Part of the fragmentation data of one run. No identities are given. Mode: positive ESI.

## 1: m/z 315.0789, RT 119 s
257.122 (100), 182.054 (57), 239.094 (17), 271.125 (8), 137.140 (7), 256.120 (6), 138.074 (6), 253.143 (6), 211.057 (5), 154.016 (4), 258.130 (4), 195.053 (4), 136.043 (4), 225.145 (3), 182.981 (3), 156.016 (3), 181.087 (2), 207.075 (2)

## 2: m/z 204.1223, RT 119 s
85.055 (100), 145.047 (89), 60.111 (13), 144.115 (6)

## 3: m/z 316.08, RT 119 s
239.136 (100), 256.231 (38), 271.141 (34), 138.152 (32), 211.138 (28), 253.181 (27), 258.142 (25), 154.096 (23), 195.097 (19), 225.166 (18), 156.114 (17), 136.165 (16), 183.068 (15), 163.159 (9), 213.146 (9), 255.221 (8), 207.113 (8), 168.123 (7)

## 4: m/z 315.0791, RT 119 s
257.081 (100), 182.026 (61), 239.089 (18), 256.128 (10), 271.160 (7), 258.057 (7), 137.108 (6), 211.036 (6), 253.145 (6), 138.102 (6), 225.081 (4), 154.073 (4), 195.027 (4), 136.044 (3), 183.036 (3), 156.057 (3), 181.130 (2), 213.074 (2)

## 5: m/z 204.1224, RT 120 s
85.048 (100), 145.055 (91), 60.109 (13), 144.132 (7)

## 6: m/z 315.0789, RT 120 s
257.136 (100), 182.047 (65), 239.125 (18), 271.174 (8), 256.174 (6), 137.117 (6), 253.143 (6), 138.080 (6), 258.148 (5), 211.104 (5), 195.055 (4), 154.052 (4), 136.157 (3), 183.182 (3), 156.143 (3), 225.130 (3), 181.121 (2), 255.235 (2)

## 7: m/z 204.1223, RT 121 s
85.054 (100), 145.043 (93), 144.159 (8)

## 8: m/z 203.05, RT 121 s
172.124 (100), 116.122 (82), 185.079 (80), 143.039 (77), 133.125 (58), 158.171 (57), 125.133 (53), 186.123 (47), 160.132 (19), 105.022 (11), 126.897 (8), 175.148 (6), 159.207 (5), 95.103 (4), 87.071 (4), 117.036 (4), 120.072 (3), 183.162 (3)

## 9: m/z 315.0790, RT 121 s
257.110 (100), 182.033 (56), 239.074 (17), 271.151 (7), 137.096 (6), 253.144 (6), 211.021 (6), 256.142 (6), 138.049 (6), 258.088 (5), 154.007 (4), 225.065 (4), 136.056 (4), 195.126 (3), 156.001 (2), 182.986 (2)

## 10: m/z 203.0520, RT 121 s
172.223 (100), 143.105 (82), 185.199 (75), 158.193 (48), 116.123 (37), 185.990 (26), 117.119 (12), 85.057 (8), 175.204 (7), 159.089 (6), 113.143 (5), 131.136 (5), 144.147 (4), 191.130 (3), 128.054 (2), 150.065 (2)

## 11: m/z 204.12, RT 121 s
85.074 (100), 145.093 (94), 60.108 (11), 144.157 (6)

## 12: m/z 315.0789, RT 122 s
257.156 (100), 182.068 (57), 239.119 (16), 271.160 (8), 137.168 (7), 253.144 (7), 138.072 (6), 256.171 (6), 211.116 (4), 154.037 (4), 156.082 (4), 258.125 (3), 195.084 (3), 181.107 (3), 225.140 (3), 136.071 (3), 183.029 (2)

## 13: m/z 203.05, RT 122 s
172.112 (100), 142.980 (90), 185.082 (79), 88.120 (71), 100.122 (60), 158.129 (54), 159.950 (38), 186.014 (34), 116.134 (33), 125.138 (32), 126.158 (15), 144.084 (14), 155.031 (12), 175.111 (12), 105.080 (10), 188.184 (7), 102.135 (4), 70.102 (4)

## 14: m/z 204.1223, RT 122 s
85.045 (100), 145.049 (90), 60.093 (13), 144.180 (6)

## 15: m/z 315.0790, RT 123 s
257.148 (100), 182.044 (56), 239.114 (17), 253.159 (7), 271.150 (7), 137.109 (7), 138.091 (6), 256.204 (6), 211.093 (6), 154.032 (4), 258.155 (4), 225.108 (3), 195.023 (3), 156.081 (3), 136.079 (3), 181.092 (3), 207.142 (2)

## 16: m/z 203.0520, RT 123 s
143.103 (100), 185.052 (96), 172.086 (82), 158.194 (47), 186.039 (31), 126.101 (26), 115.109 (26), 133.166 (24), 116.062 (21), 157.153 (13), 159.966 (10), 175.115 (9), 159.125 (8), 117.028 (7), 114.098 (7), 150.191 (5), 131.050 (5), 105.103 (4)

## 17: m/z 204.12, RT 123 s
85.045 (100), 145.041 (89), 144.163 (7)

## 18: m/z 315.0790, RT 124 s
257.135 (100), 182.054 (58), 239.087 (17), 256.159 (8), 137.138 (7), 138.051 (6), 253.200 (6), 271.144 (5), 211.057 (5), 154.017 (4), 258.147 (4), 195.079 (4), 136.081 (3), 225.095 (3), 156.038 (3), 181.091 (2)

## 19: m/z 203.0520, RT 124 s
143.120 (100), 185.110 (75), 158.079 (51), 172.165 (47), 160.033 (35), 186.001 (26), 133.017 (16), 105.112 (13), 175.064 (11), 172.835 (6), 128.134 (6), 150.052 (5), 129.076 (5), 188.240 (5), 114.077 (5), 130.095 (4), 117.124 (4), 83.067 (4)

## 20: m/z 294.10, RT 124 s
160.067 (100), 161.064 (75), 132.103 (19), 248.153 (10), 133.092 (10), 247.124 (7)

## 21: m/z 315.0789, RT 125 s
257.133 (100), 182.049 (56), 239.088 (16), 271.172 (7), 256.131 (7), 138.067 (6), 137.113 (6), 211.080 (5), 253.153 (5), 153.999 (4), 225.117 (4), 136.080 (3), 195.107 (3), 258.137 (3), 156.021 (2), 181.152 (2)

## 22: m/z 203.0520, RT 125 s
143.006 (100), 185.109 (83), 116.142 (76), 172.225 (75), 185.979 (65), 100.116 (52), 175.046 (35), 133.148 (33), 126.122 (22), 150.135 (20), 157.105 (17), 159.192 (16), 160.065 (15), 115.156 (14), 114.034 (14), 117.145 (14), 105.068 (13), 188.105 (9)

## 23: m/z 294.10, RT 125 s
160.068 (100), 161.068 (100), 132.111 (18), 248.123 (16), 133.099 (13), 247.139 (6)

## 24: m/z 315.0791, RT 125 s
257.133 (100), 182.059 (58), 239.108 (18), 256.158 (7), 137.108 (6), 271.156 (6), 253.147 (6), 138.090 (5), 154.040 (5), 211.119 (5), 258.102 (4), 195.087 (4), 225.107 (3), 181.123 (3), 156.103 (3), 136.088 (3)

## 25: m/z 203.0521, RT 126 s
185.083 (100), 186.041 (99), 172.179 (94), 158.174 (71), 143.034 (65), 100.138 (63), 116.102 (44), 125.137 (33), 175.167 (32), 160.037 (30), 115.134 (30), 159.143 (30), 114.128 (26), 105.124 (14), 157.040 (14), 117.132 (13), 129.146 (10), 120.100 (9)

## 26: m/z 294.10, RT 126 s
160.057 (100), 161.071 (75), 132.086 (18), 248.172 (11), 133.129 (9), 247.149 (5)

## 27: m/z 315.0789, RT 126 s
257.163 (100), 182.061 (59), 239.111 (17), 271.146 (7), 137.140 (7), 256.187 (7), 253.168 (6), 138.082 (6), 211.094 (5), 154.057 (4), 258.132 (4), 195.057 (4), 225.106 (3), 156.074 (3), 136.133 (2)

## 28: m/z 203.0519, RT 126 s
185.060 (100), 142.993 (93), 172.135 (72), 88.095 (52), 160.113 (32), 117.086 (19), 185.981 (19), 126.156 (18), 171.113 (16), 145.158 (15), 175.175 (13), 129.040 (13), 144.027 (12), 147.175 (9), 156.117 (9), 72.077 (6), 102.013 (5), 146.110 (4)

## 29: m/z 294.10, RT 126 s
160.079 (100), 161.054 (71), 132.087 (19), 248.147 (10), 133.087 (9), 247.154 (6)

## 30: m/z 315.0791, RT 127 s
257.176 (100), 182.047 (55), 239.126 (18), 271.174 (8), 137.134 (7), 256.157 (7), 138.096 (6), 253.142 (6), 211.067 (6), 258.132 (4), 154.112 (4), 195.068 (4), 225.101 (3), 156.089 (3), 136.041 (3), 181.090 (2)

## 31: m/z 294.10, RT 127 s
160.084 (100), 161.060 (88), 132.075 (19), 248.130 (14), 133.077 (12), 247.159 (6)

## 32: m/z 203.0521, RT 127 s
172.185 (100), 185.094 (95), 158.127 (61), 143.072 (53), 88.090 (51), 159.094 (48), 116.049 (46), 160.019 (45), 133.155 (43), 185.969 (34), 150.142 (22), 157.089 (21), 125.134 (20), 126.074 (19), 161.121 (15), 105.055 (15), 175.134 (13), 173.146 (13)

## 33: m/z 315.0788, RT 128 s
257.160 (100), 182.043 (60), 239.137 (18), 256.194 (8), 137.146 (7), 271.178 (7), 253.162 (6), 138.169 (6), 258.133 (6), 211.055 (5), 154.057 (5), 195.065 (4), 156.120 (3), 225.205 (3), 255.019 (3), 136.052 (3), 181.111 (2)

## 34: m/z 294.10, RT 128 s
161.041 (100), 160.071 (97), 132.098 (19), 248.135 (16), 133.107 (14), 247.133 (5)

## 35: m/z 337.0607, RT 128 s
203.092 (100), 247.135 (89), 204.025 (70), 217.082 (69), 279.148 (61), 175.093 (24), 233.100 (20), 221.080 (13), 293.182 (12), 291.114 (12), 132.054 (8), 275.103 (7), 138.110 (7), 146.078 (4), 178.062 (4), 160.087 (4), 235.108 (3), 213.085 (3)

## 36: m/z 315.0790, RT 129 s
257.149 (100), 182.055 (56), 239.128 (17), 271.184 (7), 256.141 (7), 253.163 (6), 138.070 (6), 211.044 (4), 154.071 (4), 225.216 (4), 258.123 (3), 195.047 (3), 156.072 (3), 136.079 (3), 255.139 (2), 181.159 (2)

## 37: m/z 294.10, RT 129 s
160.120 (100), 161.097 (94), 132.127 (18), 248.172 (15), 133.120 (12), 247.189 (4)

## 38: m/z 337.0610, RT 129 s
203.093 (100), 247.092 (91), 204.008 (71), 279.124 (65), 217.065 (64), 175.063 (24), 233.078 (20), 221.082 (13), 291.083 (13), 293.143 (12), 132.031 (9), 275.122 (7), 138.081 (7), 178.022 (4), 146.048 (4), 235.122 (4), 160.100 (3), 319.123 (3)

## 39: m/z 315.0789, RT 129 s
257.143 (100), 182.059 (58), 239.089 (17), 271.178 (8), 256.151 (7), 138.045 (7), 137.119 (6), 253.127 (6), 211.117 (5), 136.080 (4), 154.114 (3), 258.071 (3), 225.085 (3), 156.124 (3), 195.054 (3)

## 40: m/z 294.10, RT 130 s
160.050 (100), 161.048 (67), 132.064 (19), 248.108 (11), 133.086 (9), 247.133 (9)

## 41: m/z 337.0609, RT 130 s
203.095 (100), 247.103 (83), 204.042 (67), 217.099 (63), 279.132 (62), 175.085 (23), 233.069 (20), 291.144 (13), 293.121 (13), 221.105 (12), 275.134 (7), 138.073 (6), 132.062 (6), 178.035 (4), 146.060 (4), 235.126 (3), 160.071 (3), 277.127 (2)

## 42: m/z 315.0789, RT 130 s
257.153 (100), 182.013 (57), 239.079 (16), 256.104 (7), 271.128 (7), 137.090 (7), 211.069 (5), 138.050 (5), 253.130 (5), 154.096 (4), 258.143 (3), 136.028 (3), 195.053 (3), 156.011 (3), 225.099 (3)

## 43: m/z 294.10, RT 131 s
160.064 (100), 161.058 (65), 132.106 (17), 248.156 (10), 133.089 (9), 247.183 (7)

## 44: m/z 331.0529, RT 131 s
287.132 (100), 269.085 (33), 225.107 (11), 271.034 (5), 313.346 (3), 243.165 (3), 273.176 (2), 253.136 (2), 295.095 (2)

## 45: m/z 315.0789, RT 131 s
257.146 (100), 182.042 (59), 239.074 (15), 256.149 (9), 271.138 (7), 253.131 (7), 137.145 (7), 138.083 (6), 211.090 (5), 154.008 (5), 225.060 (4), 136.063 (3), 195.068 (3), 156.029 (3), 258.121 (3), 181.091 (2), 213.096 (2)

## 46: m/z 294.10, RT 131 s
160.061 (100), 161.041 (83), 132.074 (18), 248.129 (14), 133.092 (10), 247.118 (5)

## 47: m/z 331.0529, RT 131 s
287.135 (100), 269.095 (26), 225.060 (16), 271.115 (4), 243.169 (2), 273.161 (2), 251.049 (2)

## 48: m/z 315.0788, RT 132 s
257.131 (100), 182.034 (59), 239.093 (16), 253.127 (9), 271.135 (8), 256.140 (8), 137.114 (7), 211.027 (6), 138.122 (6), 195.125 (4), 154.048 (4), 225.184 (3), 136.044 (3), 156.049 (3), 258.116 (3), 207.065 (2)

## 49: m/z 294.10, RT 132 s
160.051 (100), 161.053 (91), 132.094 (17), 248.113 (15), 133.096 (12), 247.139 (5)

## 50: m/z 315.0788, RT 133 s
257.142 (100), 182.059 (57), 239.100 (17), 256.123 (8), 271.131 (7), 211.059 (7), 137.134 (6), 253.131 (6), 138.097 (6), 154.020 (5), 258.160 (5), 225.118 (4), 156.069 (3), 195.148 (3), 136.125 (3), 181.111 (2), 183.060 (2), 255.153 (2)

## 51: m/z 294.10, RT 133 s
160.084 (100), 161.057 (81), 132.078 (17), 248.098 (13), 133.069 (10), 247.140 (7)

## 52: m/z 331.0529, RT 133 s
287.126 (100), 269.076 (35), 225.058 (14), 313.352 (4), 271.184 (3), 243.120 (2), 273.110 (2)

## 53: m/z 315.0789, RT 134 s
257.134 (100), 182.066 (60), 239.106 (17), 256.140 (7), 137.165 (7), 271.158 (7), 253.135 (7), 138.075 (6), 211.101 (6), 258.143 (4), 225.231 (4), 154.024 (4), 195.143 (3), 156.130 (3), 136.134 (3), 255.151 (2), 181.105 (2)

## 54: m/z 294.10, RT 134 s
160.061 (100), 161.035 (69), 132.093 (19), 248.113 (10), 133.094 (10), 247.146 (7)

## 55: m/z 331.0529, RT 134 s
287.193 (100), 269.250 (31), 225.098 (12), 313.353 (3), 273.130 (2), 251.169 (2), 271.124 (2)

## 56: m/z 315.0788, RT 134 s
257.100 (100), 182.043 (57), 239.101 (18), 253.126 (7), 271.123 (7), 256.130 (6), 137.113 (6), 138.084 (6), 211.056 (6), 153.996 (4), 258.153 (4), 136.038 (3), 195.076 (3), 225.083 (3), 156.075 (3), 181.075 (2)

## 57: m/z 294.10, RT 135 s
160.124 (100), 161.096 (95), 132.137 (19), 248.185 (15), 133.145 (13), 247.188 (5)

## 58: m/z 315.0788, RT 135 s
257.092 (100), 182.042 (61), 239.087 (17), 253.131 (8), 256.143 (7), 271.116 (6), 211.068 (6), 138.067 (5), 154.033 (4), 258.150 (4), 225.087 (4), 136.062 (4), 195.037 (3), 156.007 (3), 181.100 (3), 255.027 (2), 183.055 (2)

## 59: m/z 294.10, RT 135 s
160.118 (100), 161.069 (82), 132.089 (18), 248.160 (13), 133.119 (11), 247.153 (6)

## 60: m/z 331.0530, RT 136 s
287.121 (100), 269.085 (25), 225.072 (11), 313.297 (2), 251.172 (2)

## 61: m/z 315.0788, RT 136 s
257.110 (100), 182.025 (58), 239.072 (18), 256.116 (7), 137.126 (7), 138.061 (7), 271.116 (7), 253.118 (6), 211.060 (6), 154.017 (4), 136.033 (4), 225.087 (3), 195.038 (3), 258.089 (3), 156.028 (3), 213.040 (2), 255.129 (2)

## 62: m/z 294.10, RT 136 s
160.050 (100), 161.033 (69), 132.088 (17), 248.132 (10), 133.089 (9), 247.156 (7)

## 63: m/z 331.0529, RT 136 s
287.130 (100), 269.125 (27), 225.084 (12), 271.091 (3)

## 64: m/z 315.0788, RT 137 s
257.169 (100), 182.041 (64), 239.120 (18), 256.194 (8), 271.168 (7), 138.101 (6), 253.200 (6), 211.082 (6), 137.145 (6), 154.049 (4), 258.135 (4), 195.105 (3), 181.138 (3), 156.074 (3), 136.111 (3), 225.129 (3)

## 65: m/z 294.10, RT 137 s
160.073 (100), 161.064 (65), 132.102 (17), 248.114 (12), 133.129 (8), 247.114 (7)

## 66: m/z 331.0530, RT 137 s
287.125 (100), 269.101 (26), 225.058 (10), 271.079 (2), 313.265 (2)

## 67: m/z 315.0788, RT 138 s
257.126 (100), 182.074 (59), 239.136 (17), 256.197 (8), 253.163 (8), 271.150 (7), 137.145 (6), 138.077 (6), 258.203 (5), 211.100 (5), 154.095 (4), 195.163 (4), 225.130 (3), 136.073 (3), 156.078 (3), 255.067 (2), 183.129 (2)

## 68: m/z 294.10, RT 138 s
160.074 (100), 161.028 (85), 132.075 (17), 248.113 (13), 133.088 (10), 247.091 (6)

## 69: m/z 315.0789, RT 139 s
257.176 (100), 182.073 (58), 239.112 (17), 253.167 (7), 271.180 (7), 256.161 (6), 138.102 (6), 137.155 (6), 211.100 (6), 154.047 (4), 258.131 (4), 195.072 (3), 156.071 (3), 136.096 (3), 225.249 (3), 255.149 (2)

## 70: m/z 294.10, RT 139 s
160.056 (100), 161.018 (72), 132.057 (17), 248.073 (10), 133.064 (9), 247.097 (6)

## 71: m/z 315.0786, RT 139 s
257.147 (100), 182.039 (57), 239.084 (15), 137.131 (8), 253.159 (7), 271.162 (7), 256.159 (7), 138.073 (6), 211.072 (6), 225.150 (4), 153.977 (3), 136.053 (3), 156.061 (3), 195.078 (3), 258.099 (3), 183.026 (2), 181.104 (2)

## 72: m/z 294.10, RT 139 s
160.109 (100), 161.078 (83), 132.072 (17), 248.154 (14), 133.100 (10), 247.135 (5)

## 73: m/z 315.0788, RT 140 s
257.117 (100), 181.992 (56), 239.096 (17), 256.104 (7), 253.090 (7), 271.107 (7), 138.024 (6), 137.092 (6), 211.072 (5), 258.116 (4), 156.001 (4), 194.983 (3), 154.016 (3), 136.039 (3), 182.950 (3), 181.078 (3), 225.045 (2)

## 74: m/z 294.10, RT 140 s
160.045 (100), 161.060 (100), 132.087 (19), 248.152 (15), 133.053 (13), 247.134 (4)

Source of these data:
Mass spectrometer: LTQ Orbitrap Velos (Thermo Scientific)
Run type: pooled QC
Study: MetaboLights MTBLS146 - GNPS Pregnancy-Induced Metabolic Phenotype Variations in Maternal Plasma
